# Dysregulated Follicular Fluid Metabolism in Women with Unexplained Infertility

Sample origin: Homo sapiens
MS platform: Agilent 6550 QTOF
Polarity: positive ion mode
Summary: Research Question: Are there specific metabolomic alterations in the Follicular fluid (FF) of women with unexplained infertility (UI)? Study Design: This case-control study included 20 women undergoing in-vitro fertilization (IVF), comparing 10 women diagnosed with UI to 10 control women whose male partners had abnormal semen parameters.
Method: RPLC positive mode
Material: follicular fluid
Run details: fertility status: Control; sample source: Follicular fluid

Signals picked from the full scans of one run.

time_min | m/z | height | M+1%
9.30 | 538.309 | 1.7e4 | 79
9.30 | 811.484 | 1.5e4 | 62
9.30 | 798.449 | 1.3e4 | 149
9.30 | 313.269 | 1.2e4 | -
9.30 | 352.316 | 8.3e3 | -
9.30 | 979.569 | 7.6e3 | 85
9.30 | 683.429 | 7.3e3 | -
9.30 | 638.435 | 6.9e3 | -
9.30 | 833.003 | 6.6e3 | -
9.30 | 329.243 | 5.5e3 | -
9.30 | 644.380 | 4.8e3 | -
9.35 | 545.654 | 3.8e4 | 93
9.35 | 810.546 | 2.4e4 | 46
9.35 | 809.457 | 2.1e4 | 92
9.35 | 539.978 | 1.7e4 | 95
9.35 | 879.517 | 1.7e4 | 48
9.35 | 240.265 | 1.6e4 | -
9.35 | 502.321 | 1.3e4 | -
9.35 | 664.395 | 1.3e4 | 64
9.35 | 990.048 | 1.1e4 | 86
9.35 | 834.000 | 8.7e3 | -
9.35 | 353.261 | 8.2e3 | -
9.35 | 565.365 | 7.5e3 | -
9.35 | 839.517 | 7.4e3 | -
9.35 | 643.394 | 6.2e3 | -
9.35 | 705.443 | 6.0e3 | -
9.35 | 666.381 | 5.4e3 | -
9.35 | 280.651 | 4.9e3 | -
9.40 | 642.470 | 2.5e4 | 35
9.40 | 878.593 | 2.4e4 | 55
9.40 | 682.463 | 2.3e4 | 42
9.40 | 972.633 | 2.0e4 | 48
9.40 | 842.982 | 2.0e4 | 78
9.40 | 558.656 | 1.9e4 | 82
9.40 | 399.320 | 1.7e4 | -
9.40 | 587.379 | 1.6e4 | 56
9.40 | 923.542 | 1.6e4 | 43
9.40 | 552.982 | 1.5e4 | 93
9.40 | 831.465 | 1.5e4 | 100
9.40 | 842.008 | 1.4e4 | -
9.40 | 598.445 | 1.2e4 | -
9.40 | 679.405 | 1.2e4 | -
9.40 | 578.868 | 1.1e4 | 73
9.40 | 358.223 | 1.0e4 | -
9.40 | 298.281 | 9.1e3 | -
9.40 | 485.259 | 9.0e3 | -
9.40 | 339.284 | 7.5e3 | -
9.40 | 490.325 | 7.3e3 | -
9.40 | 933.563 | 6.7e3 | -
9.40 | 673.726 | 6.6e3 | -
9.40 | 473.322 | 6.3e3 | -
9.40 | 890.539 | 5.9e3 | -
9.40 | 481.810 | 5.7e3 | -
9.45 | 839.990 | 3.7e4 | -
9.45 | 560.329 | 3.4e4 | 86
9.45 | 571.680 | 3.3e4 | 86
9.45 | 609.393 | 3.3e4 | 59
9.45 | 600.880 | 1.9e4 | 29
9.45 | 854.571 | 1.9e4 | 44
9.45 | 922.618 | 1.4e4 | 58
9.45 | 573.666 | 1.3e4 | -
9.45 | 687.419 | 1.3e4 | -
9.45 | 554.654 | 1.2e4 | 96
9.45 | 967.567 | 1.2e4 | -
9.45 | 567.657 | 1.2e4 | 98
9.45 | 611.870 | 1.1e4 | 66
9.45 | 688.411 | 1.1e4 | -
9.45 | 357.275 | 1.1e4 | -
9.45 | 855.514 | 9.8e3 | -
9.45 | 693.742 | 9.0e3 | 121
9.45 | 415.313 | 8.1e3 | -
9.45 | 413.301 | 7.5e3 | -
9.45 | 592.363 | 7.1e3 | -
9.45 | 492.338 | 6.5e3 | -
9.45 | 503.823 | 6.1e3 | -
9.50 | 622.893 | 3.0e4 | -
9.50 | 731.445 | 2.2e4 | 44
9.50 | 388.336 | 2.0e4 | -
9.50 | 633.883 | 1.9e4 | 65
9.50 | 864.995 | 1.6e4 | 80
9.50 | 536.364 | 1.5e4 | -
9.50 | 459.372 | 1.4e4 | -
9.50 | 530.350 | 1.2e4 | -
9.50 | 487.329 | 1.2e4 | -
9.50 | 532.331 | 1.1e4 | -
9.50 | 317.241 | 1.1e4 | -
9.50 | 465.351 | 1.0e4 | -
9.50 | 898.597 | 9.7e3 | -
9.50 | 614.378 | 9.0e3 | -
9.50 | 463.334 | 8.9e3 | -
9.50 | 429.327 | 8.7e3 | -
9.50 | 331.259 | 8.5e3 | -
9.50 | 966.643 | 8.3e3 | -
9.50 | 332.326 | 7.6e3 | -
9.50 | 495.330 | 7.3e3 | -
9.50 | 413.331 | 7.1e3 | -
9.50 | 297.218 | 6.7e3 | -
9.55 | 284.290 | 2.9e4 | -
9.55 | 580.680 | 2.8e4 | 100
9.55 | 586.356 | 2.8e4 | 80
9.55 | 623.402 | 2.2e4 | -
9.55 | 862.003 | 2.1e4 | -
9.55 | 575.004 | 1.8e4 | 115
9.55 | 708.421 | 1.6e4 | 68
9.55 | 776.473 | 1.3e4 | -
9.55 | 588.007 | 1.3e4 | 100
9.55 | 489.349 | 1.3e4 | -
9.55 | 636.393 | 1.2e4 | -
9.55 | 590.361 | 1.2e4 | -
9.55 | 494.353 | 1.0e4 | -
9.55 | 647.383 | 8.8e3 | -
9.55 | 467.366 | 8.1e3 | -
9.55 | 710.405 | 7.6e3 | -
9.55 | 529.327 | 7.5e3 | -
9.55 | 624.396 | 6.9e3 | -
9.55 | 912.525 | 6.7e3 | -
9.55 | 584.467 | 6.3e3 | -
9.60 | 645.416 | 3.4e4 | -
9.60 | 906.542 | 2.9e4 | 79
9.60 | 655.896 | 2.8e4 | 67
9.60 | 895.007 | 2.7e4 | 96
9.60 | 601.381 | 1.8e4 | -
9.60 | 820.499 | 1.4e4 | -
9.60 | 590.017 | 1.3e4 | -
9.60 | 884.016 | 1.1e4 | -
9.60 | 598.377 | 1.0e4 | -
9.60 | 534.349 | 9.9e3 | -
9.60 | 717.423 | 9.2e3 | -
9.60 | 228.200 | 8.0e3 | -
9.60 | 513.348 | 7.3e3 | -
9.60 | 400.372 | 6.5e3 | -
9.66 | 677.909 | 3.5e4 | 72
9.66 | 310.306 | 2.1e4 | -
9.66 | 601.030 | 1.9e4 | -
9.66 | 595.356 | 1.9e4 | 99
9.66 | 917.020 | 1.4e4 | 90
9.66 | 658.404 | 1.3e4 | -
9.66 | 864.524 | 1.3e4 | -
9.66 | 428.367 | 1.3e4 | -
9.66 | 929.058 | 1.2e4 | -
9.66 | 779.500 | 1.2e4 | -
9.66 | 534.380 | 1.1e4 | -
9.66 | 723.093 | 1.1e4 | 144
9.66 | 604.356 | 1.0e4 | -
9.66 | 333.274 | 9.2e3 | -
9.66 | 556.361 | 9.0e3 | 62
9.66 | 387.331 | 8.2e3 | -
9.66 | 311.302 | 7.9e3 | -
9.66 | 466.325 | 7.1e3 | -
9.66 | 579.384 | 6.7e3 | -
9.66 | 512.418 | 5.7e3 | -
9.66 | 721.412 | 5.2e3 | -
9.70 | 914.541 | 3.5e4 | 90
9.70 | 341.300 | 2.6e4 | 25
9.70 | 381.293 | 1.7e4 | -
9.70 | 680.417 | 1.5e4 | -
9.70 | 543.336 | 1.3e4 | -
9.70 | 908.550 | 1.1e4 | -
9.70 | 562.323 | 1.1e4 | -
9.70 | 615.706 | 1.1e4 | -
9.70 | 737.768 | 1.0e4 | 105
9.70 | 823.525 | 1.0e4 | -
9.70 | 691.408 | 8.9e3 | -
9.70 | 268.295 | 8.8e3 | -
9.70 | 281.659 | 7.1e3 | -
9.76 | 397.337 | 2.1e4 | -
9.76 | 936.555 | 1.7e4 | 88
9.76 | 702.429 | 1.3e4 | -
9.76 | 724.440 | 1.3e4 | -
9.76 | 623.905 | 1.1e4 | -
9.76 | 939.535 | 8.2e3 | -
9.76 | 614.892 | 8.2e3 | 81
9.76 | 582.454 | 6.6e3 | -
9.76 | 495.827 | 5.9e3 | -
9.80 | 754.970 | 3.5e4 | -
9.80 | 487.274 | 2.4e4 | 26
9.80 | 667.933 | 2.3e4 | 50
9.80 | 906.623 | 2.3e4 | 55
9.80 | 951.571 | 1.9e4 | 47
9.80 | 645.919 | 1.7e4 | 46
9.80 | 626.478 | 1.1e4 | -
9.80 | 636.904 | 1.1e4 | -
9.80 | 867.553 | 7.2e3 | -
9.80 | 626.386 | 6.3e3 | -
9.80 | 325.305 | 5.9e3 | -
9.80 | 592.883 | 5.3e3 | -
9.87 | 765.961 | 3.8e4 | 80
9.87 | 714.381 | 3.6e4 | 37
9.87 | 413.261 | 2.7e4 | 27
9.87 | 670.501 | 2.2e4 | 37
9.87 | 658.917 | 1.4e4 | -
9.87 | 950.648 | 1.3e4 | 66
9.87 | 746.453 | 1.1e4 | -
9.87 | 958.566 | 1.0e4 | 83
9.87 | 647.896 | 8.7e3 | -
9.87 | 691.304 | 8.0e3 | -
9.87 | 648.390 | 7.6e3 | -
9.87 | 336.321 | 7.1e3 | -
9.87 | 671.424 | 6.3e3 | -
9.87 | 576.328 | 5.5e3 | -
